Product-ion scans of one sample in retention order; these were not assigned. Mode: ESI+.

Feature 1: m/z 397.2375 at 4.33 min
397.2397 ... 10000
395.2218 ... 4690
395.1645 ... 1063
377.2089 ... 432
337.1594 ... 399
99.0398 ... 323
168.0535 ... 285
117.0347 ... 256
311.2201 ... 256
97.1066 ... 252
109.0637 ... 252
223.1430 ... 252
163.1000 ... 233
301.0960 ... 233
219.1346 ... 223
221.0707 ... 218
281.1898 ... 218
109.1029 ... 214
279.1278 ... 214
138.9741 ... 209
357.0054 ... 209
283.1710 ... 199
381.3121 ... 199
233.1618 ... 195
309.2315 ... 185
317.2313 ... 185
335.1473 ... 185
363.2272 ... 185
395.3088 ... 185
131.0827 ... 180
209.0862 ... 180
235.1227 ... 180
260.9670 ... 180
133.0782 ... 176
83.0824 ... 166
305.2593 ... 166

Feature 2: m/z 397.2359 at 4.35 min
397.2390 ... 10000
395.2213 ... 6787
99.0434 ... 578
95.0844 ... 541
217.1261 ... 525
379.2328 ... 514
239.1370 ... 439
123.0780 ... 417
335.1562 ... 391
171.0185 ... 359
151.0387 ... 316
311.1010 ... 311
153.0044 ... 294
181.0475 ... 278
242.9409 ... 268
262.2005 ... 262
351.1508 ... 257
271.1523 ... 241
186.0712 ... 219
80.0269 ... 214
179.1477 ... 214
266.1463 ... 209
275.1196 ... 209
377.1782 ... 209

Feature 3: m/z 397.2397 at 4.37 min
397.2365 ... 10000
395.2209 ... 6323
395.1699 ... 869
337.1571 ... 747
211.1257 ... 322
219.1416 ... 322
213.0901 ... 308
95.0842 ... 288
335.1566 ... 278
372.9606 ... 269
85.0640 ... 254
117.0900 ... 254
220.0896 ... 239
267.1194 ... 234
377.2067 ... 234
83.0885 ... 229
332.0997 ... 220
236.1589 ... 205
337.2085 ... 205
97.1023 ... 200
379.2155 ... 200
162.0916 ... 195
216.0620 ... 195

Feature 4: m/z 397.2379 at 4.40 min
397.2375 ... 10000
395.2228 ... 5073
395.1771 ... 566
379.2305 ... 549
167.0324 ... 225
241.1226 ... 200
211.1248 ... 196
101.0563 ... 191
121.0683 ... 191
381.2272 ... 187
153.0440 ... 183
277.1455 ... 183
200.0928 ... 179
276.1548 ... 175
282.0878 ... 171
89.0547 ... 166
337.1658 ... 162
195.1387 ... 158
202.1452 ... 158
359.1714 ... 158
121.1040 ... 154
192.0784 ... 154
377.2172 ... 154
379.3186 ... 154

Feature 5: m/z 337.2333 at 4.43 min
335.2202 ... 10000
337.2337 ... 9902
321.2278 ... 446
81.0698 ... 334
95.0500 ... 316
83.0853 ... 305
179.1114 ... 305

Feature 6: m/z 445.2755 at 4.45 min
445.2765 ... 10000
443.2031 ... 1262
171.0123 ... 899
173.0797 ... 748
319.1444 ... 707
357.1642 ... 667
101.0708 ... 657
185.1321 ... 657
345.1296 ... 637
151.0692 ... 566
284.1798 ... 555
245.1567 ... 545
293.2222 ... 535
207.0114 ... 485
221.0825 ... 485
296.1445 ... 465
181.0838 ... 454
329.1473 ... 454
407.3301 ... 454
182.0767 ... 424
383.1703 ... 424
279.1299 ... 414
183.9858 ... 404
201.1221 ... 394
201.1579 ... 394
225.1466 ... 394
313.1781 ... 394
152.9843 ... 384
304.1488 ... 384
329.2948 ... 384
293.1405 ... 374
425.1401 ... 374
441.4836 ... 374
79.0019 ... 364
81.0713 ... 364
96.0387 ... 364

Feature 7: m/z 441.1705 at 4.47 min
441.1728 ... 10000
381.1473 ... 2549
175.1325 ... 2351
133.1002 ... 1987
77.0050 ... 1837
439.1845 ... 1804
171.0119 ... 1506
131.0854 ... 1440
119.0868 ... 1375
117.0908 ... 1259
439.2535 ... 1259
322.1361 ... 1225
261.1009 ... 1192
275.1168 ... 1143
115.0743 ... 1076
87.0426 ... 960
321.1418 ... 944
97.0653 ... 927
209.0774 ... 894
233.1729 ... 878
281.1352 ... 861
271.1712 ... 828
425.3025 ... 828
173.1218 ... 811
249.1691 ... 811
145.0970 ... 795
202.1084 ... 795
289.1232 ... 795
95.0148 ... 778
147.1181 ... 762
201.1563 ... 762
233.1228 ... 762
155.0261 ... 745
245.1590 ... 745
397.1796 ... 745
149.0512 ... 729

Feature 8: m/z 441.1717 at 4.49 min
441.1770 ... 10000
439.2391 ... 1492
439.1958 ... 1482
117.0922 ... 1187
115.0760 ... 972
209.1124 ... 962
207.0967 ... 844
199.0773 ... 756
175.1364 ... 746
261.1113 ... 726
183.1325 ... 657
119.0854 ... 569
259.1820 ... 559
253.0860 ... 520
95.0472 ... 510
371.1815 ... 510
385.1528 ... 510
217.0990 ... 500
344.2157 ... 500
171.0359 ... 491
233.1811 ... 481
321.1368 ... 471
336.7250 ... 471
215.1459 ... 461
143.0533 ... 451
310.0027 ... 442
310.8457 ... 422
367.1693 ... 422
379.1949 ... 422
425.2929 ... 422
439.3310 ... 422
153.0918 ... 412
346.1777 ... 412
281.1352 ... 402
381.1497 ... 402
147.1158 ... 392

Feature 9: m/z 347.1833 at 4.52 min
347.1831 ... 10000
95.0489 ... 519
311.2239 ... 501
109.0999 ... 395
312.2257 ... 395
151.1099 ... 386
313.2188 ... 368
291.1518 ... 350
293.2156 ... 350
251.2012 ... 311
127.0748 ... 297
211.1697 ... 293
179.1429 ... 288
141.0917 ... 284
169.1116 ... 280
149.0921 ... 275
173.1291 ... 275
207.0511 ... 275
327.2489 ... 271
147.1174 ... 257
95.0171 ... 253
133.0988 ... 253
171.0128 ... 248
95.0843 ... 240
249.1421 ... 240
99.0783 ... 235
133.0299 ... 231
283.0864 ... 231
309.2631 ... 231
85.0655 ... 226
289.1389 ... 226
327.1846 ... 222
154.0016 ... 217
327.1471 ... 217
125.1264 ... 213
177.0951 ... 213

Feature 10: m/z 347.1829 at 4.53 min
347.1836 ... 10000
77.0052 ... 687
311.2245 ... 544
327.2622 ... 544
345.1689 ... 515
313.2207 ... 478
127.1093 ... 433
179.1076 ... 405
121.1026 ... 396
133.1035 ... 396
291.1581 ... 372
151.1112 ... 356
95.0866 ... 315
107.0834 ... 303
95.0521 ... 298
93.0691 ... 290
171.0092 ... 290
239.1125 ... 274
211.1298 ... 249
99.0471 ... 241
149.0940 ... 233
227.1338 ... 233
173.0969 ... 229
271.1567 ... 225
293.2083 ... 225
83.0522 ... 217
85.0656 ... 217
109.0997 ... 217
81.0678 ... 213
139.0770 ... 213
327.2057 ... 204
137.0087 ... 200
151.0754 ... 200
147.0790 ... 196
155.1044 ... 196
263.1258 ... 196

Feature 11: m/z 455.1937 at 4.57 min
455.1877 ... 10000
453.2056 ... 1830
395.1704 ... 1803
453.3445 ... 1305
453.2609 ... 1225
206.1001 ... 1010
275.1248 ... 983
255.1601 ... 834
133.0869 ... 794
137.0087 ... 687
258.1311 ... 687
175.0421 ... 660
177.0899 ... 660
171.0157 ... 646
453.3010 ... 646
340.1953 ... 632
101.0575 ... 619
193.1209 ... 606
251.1596 ... 606
217.1223 ... 592
289.1451 ... 592
287.1570 ... 579
239.1683 ... 565
367.1472 ... 565
331.6698 ... 552
445.2448 ... 552
93.0701 ... 538
151.1030 ... 538
335.1514 ... 538
336.2054 ... 538
175.1129 ... 525
288.1441 ... 525
113.0598 ... 511
165.1315 ... 511
386.2489 ... 511
209.1136 ... 498

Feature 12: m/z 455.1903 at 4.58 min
455.1896 ... 10000
453.2057 ... 1288
395.1613 ... 1213
335.1494 ... 856
453.2876 ... 748
133.0991 ... 723
253.1469 ... 632
281.1924 ... 590
155.0932 ... 474
97.0652 ... 457
178.1141 ... 441
345.2448 ... 441
323.6847 ... 432
121.0147 ... 424
257.1112 ... 424
276.1212 ... 416
440.2307 ... 416
394.1852 ... 407
353.1617 ... 399
359.9622 ... 399
179.0124 ... 382
265.0984 ... 382
271.1701 ... 382
365.1059 ... 382
191.1815 ... 366
257.1754 ... 366
175.1124 ... 357
193.1219 ... 357
255.1715 ... 349
177.1232 ... 341
315.7141 ... 341
321.7046 ... 341
397.1632 ... 341
207.1060 ... 333
217.1443 ... 333
284.1177 ... 333

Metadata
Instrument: maXis
Study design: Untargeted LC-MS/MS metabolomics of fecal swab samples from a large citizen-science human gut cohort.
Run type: blank
Study: AmericanGut3K dataset
